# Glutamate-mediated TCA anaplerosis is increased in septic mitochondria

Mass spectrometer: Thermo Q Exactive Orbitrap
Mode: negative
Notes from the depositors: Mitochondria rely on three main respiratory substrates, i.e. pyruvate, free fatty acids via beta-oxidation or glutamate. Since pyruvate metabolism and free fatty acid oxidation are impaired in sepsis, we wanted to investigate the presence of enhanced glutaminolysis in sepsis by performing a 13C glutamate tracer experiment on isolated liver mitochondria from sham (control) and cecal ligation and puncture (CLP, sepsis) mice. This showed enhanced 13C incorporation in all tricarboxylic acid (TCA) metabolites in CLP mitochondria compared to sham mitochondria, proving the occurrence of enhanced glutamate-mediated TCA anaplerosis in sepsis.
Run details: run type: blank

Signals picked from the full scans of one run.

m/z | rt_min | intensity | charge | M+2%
447.324 | 29.98 | 4.1e6 | 1 | -
156.140 | 29.98 | 3.9e6 | 1 | -
312.161 | 29.98 | 1.8e6 | - | -
325.286 | 29.98 | 1.5e6 | - | -
199.171 | 29.99 | 1.1e7 | 1 | -
385.308 | 29.99 | 6.9e6 | 1 | -
725.550 | 29.99 | 4.1e6 | - | -
428.209 | 30.00 | 8.2e6 | 1 | -
713.306 | 30.00 | 5.6e6 | 1 | -
643.444 | 30.00 | 3.4e6 | 1 | -
699.478 | 30.00 | 2.9e6 | 1 | -
824.551 | 30.01 | 2.0e6 | - | -
483.345 | 30.01 | 1.6e6 | 1 | -
275.169 | 30.02 | 8.6e6 | 1 | 6
735.498 | 30.02 | 4.5e6 | 1 | -
311.152 | 30.02 | 2.9e6 | - | -
258.208 | 30.02 | 2.2e6 | - | -
311.156 | 30.03 | 5.3e6 | - | -
311.184 | 30.03 | 4.3e6 | - | -
311.151 | 30.03 | 2.4e6 | - | -
329.216 | 30.03 | 1.2e6 | - | -
393.173 | 30.04 | 7.8e6 | - | -
645.327 | 30.04 | 4.5e6 | 1 | 9
309.575 | 30.04 | 3.2e6 | - | -
312.773 | 30.04 | 3.1e6 | - | -
667.473 | 30.04 | 2.9e6 | 1 | -
293.188 | 30.04 | 1.6e6 | - | -
696.499 | 30.04 | 1.4e6 | 1 | -
315.172 | 30.04 | 1.4e6 | - | -
307.995 | 30.04 | 1.2e6 | - | -
312.776 | 30.05 | 2.9e6 | - | -
681.452 | 30.05 | 1.6e6 | 1 | -
159.103 | 30.06 | 1.3e7 | - | -
183.012 | 30.06 | 1.2e7 | 1 | -
143.108 | 30.06 | 1.1e7 | 1 | -
752.495 | 30.06 | 7.3e6 | 1 | -
77.794 | 30.06 | 5.5e6 | - | -
312.163 | 30.06 | 3.9e6 | - | -
312.182 | 30.06 | 3.1e6 | - | -
361.272 | 30.06 | 2.4e6 | - | -
